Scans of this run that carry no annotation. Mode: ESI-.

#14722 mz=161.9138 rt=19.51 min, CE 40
115.9208|999,161.9139|156

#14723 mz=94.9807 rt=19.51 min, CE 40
77.9697|999,79.5678|27

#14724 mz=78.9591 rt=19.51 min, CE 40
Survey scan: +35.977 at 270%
73.9756|10,78.9591|999

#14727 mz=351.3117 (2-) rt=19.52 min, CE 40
62.9640|79,78.9589|158,85.9788|50
89.9373|45,116.9286|999,117.9285|124
147.3756|48,159.3683|49,174.9571|73
342.3061|373

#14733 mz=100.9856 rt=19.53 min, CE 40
56.9956|999,73.0294|781

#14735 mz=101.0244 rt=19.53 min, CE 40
56.9958|999,64.0076|670

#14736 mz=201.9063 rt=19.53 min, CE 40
99.9257|33,116.9286|999

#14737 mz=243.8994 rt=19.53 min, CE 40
61.9882|999,66.9639|24,93.0345|25
151.9131|31,197.9068|258,243.8997|369

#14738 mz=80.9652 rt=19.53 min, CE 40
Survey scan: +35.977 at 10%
78.9590|176,80.9652|999

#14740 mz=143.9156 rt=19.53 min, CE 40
69.3053|314,99.9258|999,112.2377|367
114.7171|367,123.6008|413

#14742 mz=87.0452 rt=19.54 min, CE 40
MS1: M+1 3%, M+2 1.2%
78.9590|999,87.0450|291

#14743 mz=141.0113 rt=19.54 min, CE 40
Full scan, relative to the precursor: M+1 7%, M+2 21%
61.4599|77,64.1552|102,66.6637|84
90.2825|81,141.0112|999

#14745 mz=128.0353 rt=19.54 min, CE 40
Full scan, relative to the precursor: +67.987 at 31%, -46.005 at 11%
71.7561|405,76.2176|399,79.1532|384
128.0355|999

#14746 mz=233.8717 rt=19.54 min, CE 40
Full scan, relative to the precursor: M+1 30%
62.9639|144,78.9589|999

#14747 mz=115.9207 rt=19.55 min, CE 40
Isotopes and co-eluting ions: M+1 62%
66.2170|69,98.6741|63,99.9259|415
100.8022|74,101.3482|77,105.0106|74
115.9208|999

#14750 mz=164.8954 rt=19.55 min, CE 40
74.9905|55,108.9791|20,121.0294|212
147.8929|78,149.0095|559,164.8956|999

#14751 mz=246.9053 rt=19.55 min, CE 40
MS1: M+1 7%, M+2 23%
55.8578|51,74.1851|57,92.6540|48
210.7964|58,246.9059|999

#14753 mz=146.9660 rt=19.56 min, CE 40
61.9882|999,100.1092|85,102.8566|85
112.9585|78,143.0007|81

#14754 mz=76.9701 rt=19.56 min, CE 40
59.9671|22,59.9848|6,74.0397|5
76.9701|999

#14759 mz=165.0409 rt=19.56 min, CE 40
61.9884|36,68.9530|36,74.9907|133
91.0222|39,93.0013|48,121.0295|472
147.8927|77,149.0096|999,165.0409|181

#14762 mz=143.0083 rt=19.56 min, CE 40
103.9340|382,111.0858|393,143.0082|999

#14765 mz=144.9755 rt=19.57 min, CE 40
97.2818|999,108.5383|853

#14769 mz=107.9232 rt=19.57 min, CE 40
53.5454|110,63.6012|92,63.7522|98
73.6005|107,79.2200|126,99.9259|999

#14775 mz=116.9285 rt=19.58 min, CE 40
77.3723|23,81.2121|30,100.9259|999

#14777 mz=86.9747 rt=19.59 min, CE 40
76.9796|38,78.9591|999

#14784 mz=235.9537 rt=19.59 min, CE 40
61.9883|811,117.8665|77,191.8493|90
221.1507|999

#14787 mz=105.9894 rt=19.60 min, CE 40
59.9964|999,78.9590|850

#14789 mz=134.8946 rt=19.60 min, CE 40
99.9257|40,134.8948|999

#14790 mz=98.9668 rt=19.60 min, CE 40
58.8950|999

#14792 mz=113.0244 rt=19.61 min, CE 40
53.4298|53,56.2574|52,56.6276|50
62.5556|54,68.9957|999,79.0376|54

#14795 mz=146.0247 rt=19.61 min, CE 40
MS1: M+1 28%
54.2115|188,87.3134|176,90.0829|160
91.8083|171,115.5066|172,146.0250|999

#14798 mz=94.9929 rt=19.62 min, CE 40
76.9700|999,94.9930|74

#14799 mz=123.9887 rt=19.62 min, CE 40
50.5913|983,56.3746|999,56.7225|885
57.7886|917

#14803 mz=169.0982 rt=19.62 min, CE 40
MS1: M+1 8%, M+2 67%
125.0972|999,169.0993|741

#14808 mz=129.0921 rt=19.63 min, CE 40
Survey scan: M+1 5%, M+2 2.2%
51.0088|125,52.9780|119,55.9880|120
57.9845|133,81.9000|121,83.8808|119
96.8591|129,106.1111|124,111.9699|121
129.0921|999

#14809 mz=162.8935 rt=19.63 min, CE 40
56.9955|22,61.9881|29,115.9210|14
116.9209|436,122.9673|15,133.0659|145
145.8907|58,147.0817|31,162.8936|999

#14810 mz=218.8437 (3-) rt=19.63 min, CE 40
54.7930|151,54.7965|140,116.9286|151
117.9284|98,118.9182|173,186.8538|999
201.8507|538,204.8642|399

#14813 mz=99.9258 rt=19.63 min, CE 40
58.9853|45,88.3114|41,95.7458|41
99.9258|999

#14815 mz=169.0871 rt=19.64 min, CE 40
125.0972|999

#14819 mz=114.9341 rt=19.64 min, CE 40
53.8541|13,54.2341|13,57.1449|14
65.5289|12,65.8061|15,74.6305|15
97.9313|297,114.9341|999

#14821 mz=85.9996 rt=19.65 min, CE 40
74.6282|55,85.9997|999

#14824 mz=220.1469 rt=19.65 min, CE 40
55.0364|12,55.0389|9,55.0442|12
116.9286|40,148.0530|57,187.8546|15
202.8523|12,205.1235|287,205.8636|13
220.1470|999

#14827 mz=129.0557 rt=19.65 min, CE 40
55.3087|902,92.2779|999

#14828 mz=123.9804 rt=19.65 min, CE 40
62.2601|937,62.9640|999,87.3644|892
88.4716|914

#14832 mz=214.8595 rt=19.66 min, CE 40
99.9258|43,105.0193|33,114.9339|277
116.9286|292,196.9275|30,197.8364|57
197.8568|999,209.7695|25,214.8597|562

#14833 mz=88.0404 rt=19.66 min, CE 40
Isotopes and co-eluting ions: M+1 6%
53.1744|228,64.5135|254,66.9641|249
88.0405|999

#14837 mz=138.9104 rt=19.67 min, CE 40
97.0330|140,109.0251|188,115.9207|999
138.9106|477

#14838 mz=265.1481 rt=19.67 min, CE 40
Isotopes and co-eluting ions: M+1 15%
96.9601|999,155.0173|53,160.8780|61
210.9938|65,265.1462|820

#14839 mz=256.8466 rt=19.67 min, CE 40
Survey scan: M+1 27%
78.9593|56,83.0501|28,99.9254|51
116.9286|999,156.8950|54,209.8674|31
252.8527|30,256.8497|28

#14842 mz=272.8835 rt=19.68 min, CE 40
61.9882|29,99.9256|23,116.9286|999
236.8626|33,254.8737|33,272.8838|331

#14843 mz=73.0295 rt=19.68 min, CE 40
72.9932|47,73.0295|999

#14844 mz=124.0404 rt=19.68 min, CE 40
56.5292|452,59.6072|337,60.5801|319
82.6414|401,124.0405|999

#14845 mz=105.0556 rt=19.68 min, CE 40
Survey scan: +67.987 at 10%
54.3785|849,58.7887|999,62.2701|813

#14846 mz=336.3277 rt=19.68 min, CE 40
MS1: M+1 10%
52.0693|209,209.0565|166,230.9407|203
274.8834|389,318.8890|347,336.3270|999

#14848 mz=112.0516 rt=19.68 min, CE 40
50.8983|187,56.1054|207,72.9466|168
112.0515|999

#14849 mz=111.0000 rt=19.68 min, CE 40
61.0859|132,65.9984|416,111.0002|999

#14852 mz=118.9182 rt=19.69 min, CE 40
86.9284|7,101.9241|13,102.9233|83
118.9183|999

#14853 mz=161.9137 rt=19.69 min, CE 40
115.9207|999,161.9138|164

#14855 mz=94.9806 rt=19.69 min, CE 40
62.1536|24,70.5247|21,76.5139|21
76.9702|27,77.9696|999

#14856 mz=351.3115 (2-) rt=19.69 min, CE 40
55.1996|65,62.9640|119,78.9591|275
116.9286|999,117.9285|80,126.1690|62
304.2595|87,304.5385|65,342.3061|564
651.7898|62

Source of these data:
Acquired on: Thermo Q Exactive HF-X Orbitrap
Preparation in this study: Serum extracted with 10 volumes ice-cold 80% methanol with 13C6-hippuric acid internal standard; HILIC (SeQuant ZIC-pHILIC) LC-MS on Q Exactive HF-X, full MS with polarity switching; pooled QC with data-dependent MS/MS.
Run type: pooled QC
Method: negative ion data-dependent MS/MS
Sample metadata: chromatography: HILIC; SeQuant ZIC- pHILIC (150 x 2.1mm,5um); material: Blood (serum)
Title: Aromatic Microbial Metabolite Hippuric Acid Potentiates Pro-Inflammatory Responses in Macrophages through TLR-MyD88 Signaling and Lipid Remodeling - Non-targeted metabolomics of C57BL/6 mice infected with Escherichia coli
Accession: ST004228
